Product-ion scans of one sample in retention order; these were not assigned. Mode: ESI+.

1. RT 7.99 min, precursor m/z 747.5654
657.893 (9)
617.809 (12)
499.892 (10)
441.878 (9)
386.890 (10)
386.275 (40)
385.273 (100)
384.139 (9)
226.947 (16)
107.971 (10)

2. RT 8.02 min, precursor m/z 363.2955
308.146 (10)
247.203 (12)
183.116 (10)
180.145 (27)
179.176 (16)
179.144 (100)
179.107 (11)
167.137 (11)
123.081 (21)
109.105 (13)

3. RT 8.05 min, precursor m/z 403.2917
386.276 (30)
385.273 (100)
373.276 (8)
363.284 (16)
283.272 (8)
279.231 (8)
180.150 (8)
179.146 (8)
125.095 (8)
123.078 (8)

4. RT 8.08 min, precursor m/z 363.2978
308.229 (12)
307.227 (27)
179.145 (73)
147.117 (11)
137.096 (19)
135.081 (16)
123.115 (12)
123.081 (100)
121.100 (12)
109.101 (13)

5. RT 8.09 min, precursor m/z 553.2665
525.285 (83)
482.987 (100)
353.232 (89)
330.896 (89)
267.062 (88)
259.176 (88)
220.928 (94)
210.130 (83)
173.084 (98)
171.066 (82)

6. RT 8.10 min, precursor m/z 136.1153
136.113 (52)
134.097 (23)
132.959 (16)
122.091 (12)
121.090 (100)
120.082 (35)
106.066 (16)
92.047 (15)

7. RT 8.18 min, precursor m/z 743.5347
659.295 (28)
651.112 (16)
535.851 (18)
411.306 (16)
409.927 (16)
407.284 (18)
404.924 (16)
384.261 (30)
383.258 (100)
288.917 (16)

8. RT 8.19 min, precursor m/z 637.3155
583.252 (7)
582.247 (30)
581.242 (100)
581.150 (6)
580.208 (7)
526.189 (13)
525.181 (32)
394.089 (9)
393.091 (16)
226.950 (12)

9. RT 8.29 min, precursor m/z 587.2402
543.243 (100)
528.218 (77)
527.213 (57)
514.233 (42)
511.209 (42)
482.223 (43)
233.098 (43)
212.172 (40)
158.964 (52)
104.107 (54)

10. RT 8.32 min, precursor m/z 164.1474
149.120 (26)
148.127 (13)
135.104 (100)
134.096 (71)
123.830 (13)
121.088 (15)
120.081 (22)
117.049 (15)
116.930 (14)
106.065 (14)

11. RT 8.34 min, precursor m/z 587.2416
584.876 (75)
527.203 (86)
511.211 (100)
457.238 (72)
417.240 (71)
400.242 (78)
388.151 (78)
374.923 (71)
333.253 (78)
329.240 (78)

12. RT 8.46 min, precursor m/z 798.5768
760.485 (18)
457.847 (15)
420.956 (14)
412.312 (14)
391.019 (15)
271.976 (14)
226.954 (15)
200.954 (15)
184.073 (100)
165.170 (15)

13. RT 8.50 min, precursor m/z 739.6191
383.311 (13)
382.301 (41)
381.299 (100)
378.292 (5)
243.947 (6)
213.174 (4)
175.960 (4)
158.963 (5)

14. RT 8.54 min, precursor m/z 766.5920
616.154 (14)
482.345 (15)
416.871 (13)
356.929 (14)
226.950 (26)
205.044 (13)
195.102 (16)
184.174 (12)
184.075 (100)
97.064 (15)

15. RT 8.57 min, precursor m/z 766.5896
471.346 (12)
446.897 (10)
425.870 (9)
407.311 (14)
370.927 (9)
362.927 (11)
337.207 (8)
226.951 (22)
184.075 (100)
135.002 (9)

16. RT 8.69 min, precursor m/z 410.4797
410.474 (100)
389.191 (6)
356.869 (7)
341.232 (6)
270.319 (7)
242.287 (7)
236.165 (10)
214.247 (7)
186.224 (11)
140.961 (6)

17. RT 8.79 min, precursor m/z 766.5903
764.496 (8)
736.404 (8)
703.217 (7)
582.972 (9)
563.849 (7)
226.953 (27)
200.961 (7)
185.078 (19)
184.074 (100)
104.107 (8)

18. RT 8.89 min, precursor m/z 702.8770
569.378 (18)
430.907 (19)
362.929 (34)
294.988 (14)
294.935 (14)
237.071 (15)
228.954 (12)
226.953 (100)
167.029 (12)
158.960 (24)

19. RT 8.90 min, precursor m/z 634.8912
598.407 (27)
451.118 (17)
429.282 (20)
423.181 (19)
303.154 (17)
226.951 (100)
178.974 (17)
158.963 (44)
140.970 (18)
135.005 (22)

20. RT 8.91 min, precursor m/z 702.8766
503.165 (18)
480.808 (20)
477.306 (20)
362.934 (31)
349.301 (21)
331.212 (21)
226.954 (100)
158.962 (25)
113.061 (18)
108.087 (24)

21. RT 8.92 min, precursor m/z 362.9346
360.881 (65)
346.213 (84)
344.238 (60)
305.105 (70)
261.166 (67)
226.953 (83)
177.089 (86)
158.968 (100)
150.053 (62)
90.976 (95)

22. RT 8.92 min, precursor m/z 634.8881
631.538 (15)
545.388 (15)
444.946 (15)
444.355 (14)
365.238 (15)
311.015 (19)
296.877 (14)
277.173 (18)
248.124 (18)
226.952 (100)

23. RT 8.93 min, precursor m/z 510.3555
508.562 (70)
457.412 (75)
346.931 (70)
288.204 (64)
255.122 (71)
238.910 (57)
199.095 (84)
158.965 (65)
146.983 (55)
144.075 (100)

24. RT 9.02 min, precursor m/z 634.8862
633.152 (100)
450.835 (14)
430.912 (16)
335.138 (14)
334.283 (20)
330.240 (17)
294.857 (17)
226.951 (87)
158.967 (39)
106.944 (16)

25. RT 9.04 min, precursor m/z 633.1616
633.154 (60)
374.870 (13)
362.929 (15)
294.938 (13)
226.950 (100)
215.130 (16)
159.965 (14)
158.964 (62)
140.958 (16)
134.033 (16)

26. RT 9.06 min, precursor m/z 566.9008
436.857 (16)
434.925 (18)
412.834 (16)
320.229 (22)
247.855 (16)
241.044 (16)
227.955 (16)
226.953 (100)
163.089 (16)
158.963 (71)

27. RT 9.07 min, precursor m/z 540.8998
393.230 (13)
273.188 (12)
255.123 (18)
237.114 (13)
227.127 (13)
200.950 (100)
174.961 (15)
165.047 (14)
158.961 (13)
135.007 (20)

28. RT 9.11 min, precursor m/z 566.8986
530.727 (15)
499.288 (13)
416.830 (11)
366.898 (11)
227.965 (12)
226.953 (100)
162.987 (13)
159.970 (11)
158.964 (44)
135.048 (11)

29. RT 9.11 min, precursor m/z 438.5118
394.450 (71)
371.157 (56)
370.160 (61)
334.093 (57)
320.125 (56)
295.114 (59)
196.168 (78)
186.219 (55)
168.953 (67)
158.973 (100)

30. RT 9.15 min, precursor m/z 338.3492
135.118 (52)
125.096 (100)
121.100 (42)
114.091 (62)
111.081 (67)
109.100 (36)
107.087 (78)
100.078 (33)
95.086 (60)
93.072 (34)

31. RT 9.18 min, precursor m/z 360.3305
358.420 (27)
358.363 (100)
297.292 (81)
295.151 (59)
294.256 (95)
230.060 (83)
226.953 (65)
158.965 (95)

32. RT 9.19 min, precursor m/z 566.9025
532.355 (17)
430.073 (16)
390.201 (12)
265.191 (14)
251.130 (13)
227.950 (13)
226.952 (100)
225.071 (12)
158.966 (64)
144.936 (16)

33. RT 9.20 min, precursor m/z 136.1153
136.114 (45)
134.096 (12)
122.093 (20)
121.089 (100)
120.082 (28)
118.067 (14)
108.077 (6)
106.064 (15)
103.057 (8)
94.062 (10)

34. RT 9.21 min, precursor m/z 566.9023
526.366 (16)
500.431 (16)
468.205 (21)
421.303 (15)
403.225 (16)
393.295 (24)
285.124 (19)
227.951 (20)
226.953 (100)
158.965 (35)

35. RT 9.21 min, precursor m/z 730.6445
472.898 (9)
420.880 (13)
395.292 (14)
394.462 (9)
394.303 (42)
393.298 (100)
361.160 (10)
336.922 (8)
324.803 (10)
226.951 (14)

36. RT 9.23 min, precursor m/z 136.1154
136.112 (37)
134.100 (18)
124.078 (7)
121.089 (100)
120.081 (40)
118.066 (7)
106.066 (34)
105.055 (6)
93.069 (14)
91.055 (15)

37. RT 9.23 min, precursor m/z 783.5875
415.281 (6)
414.274 (11)
413.268 (32)
395.306 (12)
394.372 (5)
394.301 (31)
393.299 (100)
226.952 (6)
184.071 (6)
158.963 (5)

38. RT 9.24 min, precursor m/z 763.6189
413.275 (9)
395.301 (18)
394.302 (41)
393.298 (100)
336.922 (8)
226.951 (14)
214.136 (9)
200.956 (13)
184.074 (31)
158.971 (10)

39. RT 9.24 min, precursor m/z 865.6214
675.370 (15)
497.312 (23)
496.311 (37)
495.297 (100)
417.298 (17)
394.305 (23)
393.296 (99)
388.850 (17)
265.974 (16)
226.951 (18)

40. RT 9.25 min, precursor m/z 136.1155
136.112 (16)
134.095 (10)
122.090 (6)
121.089 (100)
120.081 (41)
119.921 (5)
119.070 (6)
107.061 (7)
106.064 (31)
91.056 (7)

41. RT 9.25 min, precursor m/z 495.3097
478.263 (49)
466.854 (49)
433.262 (46)
357.159 (46)
329.183 (49)
308.147 (52)
301.207 (44)
226.957 (89)
161.130 (41)
158.964 (100)

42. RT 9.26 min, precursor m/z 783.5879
428.194 (13)
413.265 (28)
411.202 (13)
395.305 (15)
394.298 (18)
393.298 (100)
310.938 (15)
247.833 (14)
226.949 (13)
150.126 (14)

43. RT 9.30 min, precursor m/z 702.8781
615.157 (9)
511.952 (10)
431.131 (9)
430.925 (9)
415.267 (9)
362.929 (32)
320.856 (10)
312.878 (11)
294.942 (19)
226.952 (100)

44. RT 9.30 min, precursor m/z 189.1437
175.145 (18)
175.095 (15)
174.117 (19)
173.099 (12)
160.113 (25)
149.117 (100)
135.095 (13)
134.096 (87)
119.086 (13)
106.903 (12)

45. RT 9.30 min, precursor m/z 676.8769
671.440 (15)
526.262 (14)
472.911 (15)
407.100 (18)
337.928 (16)
276.944 (16)
268.942 (14)
226.951 (35)
216.923 (15)
200.954 (100)

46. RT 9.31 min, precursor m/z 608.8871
576.241 (17)
489.236 (14)
446.909 (18)
384.850 (14)
337.928 (16)
336.927 (26)
226.954 (27)
200.953 (100)
158.965 (22)
135.011 (28)

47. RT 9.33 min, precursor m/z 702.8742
675.732 (17)
438.526 (16)
428.857 (17)
362.929 (49)
336.922 (20)
294.939 (18)
242.929 (17)
226.953 (100)
197.979 (17)
135.005 (17)

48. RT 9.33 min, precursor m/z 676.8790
532.512 (16)
514.894 (16)
404.914 (17)
336.928 (54)
259.249 (17)
226.964 (22)
200.954 (100)
153.054 (17)
135.003 (19)
107.963 (17)

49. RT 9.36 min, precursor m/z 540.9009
539.197 (17)
475.204 (13)
436.296 (17)
342.166 (11)
336.938 (13)
317.925 (17)
230.934 (12)
226.956 (11)
205.090 (14)
200.952 (100)

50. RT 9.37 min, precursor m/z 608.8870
577.403 (10)
336.930 (16)
283.256 (11)
249.169 (9)
227.950 (8)
226.946 (16)
207.141 (8)
202.958 (9)
200.955 (100)
158.962 (11)

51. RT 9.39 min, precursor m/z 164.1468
164.144 (23)
149.125 (13)
148.110 (21)
147.106 (12)
136.110 (24)
135.104 (100)
134.097 (90)
132.077 (12)
121.089 (23)
119.077 (12)

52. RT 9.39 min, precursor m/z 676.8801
669.368 (13)
495.812 (14)
475.859 (16)
336.929 (46)
301.231 (17)
265.971 (22)
226.952 (36)
208.947 (14)
200.951 (100)
149.094 (17)

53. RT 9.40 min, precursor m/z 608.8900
398.890 (14)
378.938 (11)
336.928 (20)
321.865 (11)
269.954 (11)
265.961 (20)
226.948 (22)
223.099 (11)
200.953 (100)
135.007 (13)

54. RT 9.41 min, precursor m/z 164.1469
164.144 (32)
149.122 (29)
148.114 (27)
136.105 (10)
135.103 (100)
134.096 (69)
133.085 (11)
121.090 (18)
120.081 (27)
107.070 (12)

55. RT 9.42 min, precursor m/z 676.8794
547.537 (13)
468.218 (15)
404.906 (14)
371.176 (13)
337.917 (13)
336.931 (27)
270.976 (32)
200.953 (100)
197.072 (15)
133.984 (16)

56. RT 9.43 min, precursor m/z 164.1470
149.118 (21)
148.110 (19)
136.109 (14)
135.105 (100)
135.057 (9)
134.096 (77)
132.079 (10)
121.083 (8)
120.081 (14)
107.074 (8)

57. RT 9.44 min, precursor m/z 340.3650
325.165 (81)
273.151 (72)
271.106 (55)
189.007 (96)
170.156 (62)
135.002 (100)

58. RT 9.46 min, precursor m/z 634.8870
633.144 (11)
440.507 (10)
367.172 (10)
362.849 (17)
320.160 (9)
300.913 (10)
294.946 (10)
261.143 (12)
226.952 (100)
200.946 (11)

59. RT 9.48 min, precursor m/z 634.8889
458.839 (8)
457.263 (9)
433.257 (9)
336.936 (8)
329.240 (9)
297.251 (10)
294.941 (14)
227.954 (20)
226.952 (100)
158.964 (16)

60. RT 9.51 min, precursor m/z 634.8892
491.535 (13)
436.868 (12)
362.935 (10)
321.882 (11)
280.899 (10)
263.124 (12)
227.955 (15)
226.951 (100)
226.878 (15)
158.963 (38)

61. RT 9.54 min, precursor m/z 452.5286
450.403 (54)
426.121 (91)
392.200 (55)
333.210 (78)
320.973 (68)
251.127 (100)
228.262 (58)
223.093 (53)
200.952 (84)
158.970 (80)

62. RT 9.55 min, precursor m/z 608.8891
576.345 (7)
378.915 (7)
336.925 (19)
332.865 (7)
293.182 (8)
226.954 (19)
202.955 (7)
200.953 (100)
164.082 (8)
132.963 (7)

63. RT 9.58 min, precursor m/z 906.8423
838.864 (18)
770.854 (16)
587.050 (16)
566.884 (41)
431.016 (19)
430.917 (67)
362.930 (27)
268.939 (17)
226.951 (100)
158.967 (17)

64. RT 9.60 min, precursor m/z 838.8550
728.789 (19)
498.908 (28)
498.839 (19)
451.880 (18)
432.910 (20)
431.915 (19)
430.917 (91)
362.928 (63)
294.948 (29)
226.955 (100)

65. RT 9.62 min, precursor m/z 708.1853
473.292 (68)
422.325 (68)
370.888 (77)
349.267 (68)
319.225 (71)
277.113 (73)
270.985 (74)
243.929 (69)
227.959 (94)
216.924 (100)

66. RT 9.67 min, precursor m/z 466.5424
464.522 (96)
450.480 (44)
349.207 (49)
334.293 (53)
266.850 (54)
198.967 (47)
158.965 (52)
151.076 (45)
129.990 (60)
107.973 (100)

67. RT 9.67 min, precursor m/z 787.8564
450.987 (23)
447.906 (23)
446.929 (28)
413.266 (22)
378.917 (36)
362.921 (27)
310.932 (28)
243.941 (29)
227.952 (21)
226.952 (100)

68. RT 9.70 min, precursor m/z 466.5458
463.318 (73)
399.196 (78)
329.251 (85)
261.082 (72)
244.299 (78)
219.125 (100)
214.256 (72)
182.977 (75)
158.964 (70)
129.992 (93)

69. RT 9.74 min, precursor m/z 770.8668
610.398 (12)
430.916 (43)
363.951 (15)
362.929 (60)
336.935 (13)
294.934 (16)
227.968 (13)
226.952 (100)
174.085 (12)
158.964 (16)

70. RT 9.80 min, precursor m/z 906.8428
902.769 (19)
634.865 (16)
566.873 (21)
498.895 (38)
430.916 (100)
393.297 (18)
362.922 (27)
294.944 (28)
226.954 (65)
135.007 (15)

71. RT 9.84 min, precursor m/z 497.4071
495.386 (19)
494.567 (16)
428.186 (12)
390.878 (9)
383.894 (11)
343.272 (10)
227.961 (9)
226.952 (96)
158.965 (100)
90.975 (9)

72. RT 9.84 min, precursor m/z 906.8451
620.931 (19)
566.897 (28)
498.904 (44)
447.894 (16)
430.914 (100)
430.871 (17)
363.947 (16)
362.928 (40)
242.932 (21)
226.948 (41)

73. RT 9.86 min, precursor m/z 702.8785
437.197 (6)
430.913 (14)
428.869 (7)
362.924 (34)
362.851 (9)
312.304 (8)
298.914 (7)
294.942 (12)
226.952 (100)
200.952 (14)

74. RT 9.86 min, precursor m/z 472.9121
336.927 (25)
270.870 (14)
265.961 (14)
250.166 (14)
243.944 (13)
226.951 (14)
202.989 (12)
200.953 (100)
197.981 (19)
119.086 (13)

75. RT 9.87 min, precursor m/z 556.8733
422.840 (18)
369.196 (27)
312.307 (28)
311.285 (22)
226.949 (100)
216.923 (43)
200.954 (51)
195.102 (20)
158.964 (32)
135.004 (20)

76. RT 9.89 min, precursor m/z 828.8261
764.848 (18)
763.538 (20)
531.061 (23)
417.932 (18)
354.149 (17)
352.897 (20)
337.200 (18)
284.913 (20)
226.952 (100)
203.062 (18)

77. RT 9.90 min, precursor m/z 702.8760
430.910 (15)
362.923 (29)
337.167 (8)
294.938 (16)
275.155 (7)
243.938 (7)
227.965 (14)
226.952 (100)
200.955 (9)
158.963 (40)

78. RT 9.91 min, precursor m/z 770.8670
634.843 (11)
498.906 (17)
465.221 (11)
453.166 (10)
431.910 (11)
430.917 (52)
362.927 (60)
294.936 (21)
226.952 (100)
158.966 (19)

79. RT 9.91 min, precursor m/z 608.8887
381.196 (9)
336.929 (14)
323.105 (9)
270.982 (11)
240.923 (10)
226.952 (21)
200.955 (100)
158.966 (9)
136.005 (11)
135.004 (10)

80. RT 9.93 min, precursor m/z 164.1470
164.144 (34)
149.124 (15)
148.111 (21)
135.104 (100)
134.098 (54)
122.095 (14)
121.086 (31)
120.081 (22)
106.064 (15)
94.068 (12)

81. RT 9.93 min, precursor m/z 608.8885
605.828 (17)
472.896 (24)
465.307 (25)
404.920 (33)
336.928 (100)
305.977 (13)
265.966 (16)
226.949 (33)
201.957 (14)
200.952 (71)

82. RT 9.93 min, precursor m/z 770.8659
498.895 (16)
431.923 (22)
430.917 (73)
378.930 (14)
362.928 (80)
294.941 (25)
227.957 (22)
226.951 (100)
216.917 (16)
197.978 (15)

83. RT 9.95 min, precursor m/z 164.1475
164.144 (27)
149.121 (31)
147.101 (9)
146.096 (8)
136.105 (8)
135.104 (100)
134.097 (59)
122.097 (8)
120.082 (12)
106.067 (19)

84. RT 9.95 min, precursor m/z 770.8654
498.910 (8)
430.914 (30)
413.273 (7)
362.923 (40)
295.945 (7)
294.943 (20)
265.957 (9)
226.951 (100)
200.952 (7)
158.965 (21)

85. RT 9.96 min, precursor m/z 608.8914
605.431 (9)
514.900 (9)
378.817 (9)
336.926 (10)
314.245 (9)
251.123 (8)
226.955 (31)
200.953 (100)
158.965 (11)
150.060 (9)

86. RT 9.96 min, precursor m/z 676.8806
674.495 (9)
474.322 (9)
423.200 (9)
404.918 (9)
362.940 (8)
336.922 (20)
268.941 (8)
226.951 (25)
200.952 (100)
135.004 (8)

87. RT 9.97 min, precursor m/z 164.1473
164.146 (17)
149.120 (31)
148.073 (8)
136.108 (26)
135.127 (11)
135.105 (100)
134.096 (69)
120.082 (21)
106.065 (7)
91.060 (9)

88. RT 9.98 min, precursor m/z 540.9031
473.274 (21)
368.214 (19)
349.222 (19)
237.108 (18)
226.951 (23)
226.869 (17)
200.954 (100)
158.970 (21)
136.110 (17)
107.965 (17)

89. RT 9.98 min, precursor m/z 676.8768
390.862 (13)
379.275 (14)
336.926 (27)
316.107 (16)
270.981 (33)
268.945 (26)
226.953 (39)
202.955 (14)
200.954 (100)
158.967 (26)

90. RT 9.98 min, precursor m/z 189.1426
189.140 (15)
174.129 (15)
149.121 (36)
148.112 (25)
136.100 (12)
135.104 (14)
134.096 (100)
128.966 (12)
118.973 (14)
91.052 (13)

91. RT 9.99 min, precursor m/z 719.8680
570.855 (20)
515.899 (20)
472.919 (19)
362.929 (39)
336.934 (31)
310.928 (31)
265.957 (19)
243.944 (38)
226.950 (100)
158.966 (21)

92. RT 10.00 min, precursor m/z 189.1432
174.116 (18)
161.100 (18)
150.124 (20)
149.121 (100)
148.116 (43)
146.095 (19)
144.087 (22)
135.101 (46)
134.097 (94)
118.964 (20)

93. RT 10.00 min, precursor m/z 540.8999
435.397 (14)
355.250 (10)
265.970 (16)
241.096 (11)
226.956 (14)
211.098 (14)
200.954 (100)
197.967 (10)
135.002 (12)
132.986 (11)

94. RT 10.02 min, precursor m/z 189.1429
174.123 (14)
173.104 (12)
172.103 (15)
149.121 (75)
134.096 (100)
133.074 (11)
130.961 (13)
117.055 (18)
106.903 (13)
100.957 (16)

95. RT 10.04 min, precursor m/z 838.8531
664.342 (14)
566.881 (33)
498.912 (22)
430.995 (15)
430.912 (69)
363.932 (22)
362.930 (80)
294.951 (30)
226.952 (100)
158.963 (20)

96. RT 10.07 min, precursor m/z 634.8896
362.928 (10)
322.870 (6)
298.908 (6)
247.128 (6)
227.961 (14)
226.953 (100)
208.950 (5)
176.943 (7)
158.997 (6)
158.966 (24)

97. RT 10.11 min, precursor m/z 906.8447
770.328 (16)
702.864 (20)
616.846 (18)
568.892 (21)
566.888 (25)
498.906 (44)
492.383 (17)
430.917 (88)
362.924 (100)
226.953 (75)

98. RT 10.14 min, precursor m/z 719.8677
466.540 (22)
447.925 (20)
439.214 (20)
362.928 (27)
310.928 (21)
243.945 (27)
226.951 (100)
200.958 (25)
158.968 (26)
145.167 (21)

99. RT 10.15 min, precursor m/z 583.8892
548.334 (15)
438.393 (13)
388.869 (13)
245.158 (17)
242.926 (13)
226.954 (100)
159.975 (12)
158.966 (47)
136.011 (12)
107.969 (12)

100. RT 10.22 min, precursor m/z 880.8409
788.553 (19)
676.879 (44)
608.863 (30)
605.901 (36)
540.898 (22)
472.897 (20)
404.931 (18)
336.926 (21)
294.949 (20)
226.954 (100)

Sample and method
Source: Acropora yongei
Acquired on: maXis
Run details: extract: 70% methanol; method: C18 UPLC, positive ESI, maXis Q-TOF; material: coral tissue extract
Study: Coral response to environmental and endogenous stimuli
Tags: coral, bleaching, growth, ontogeny
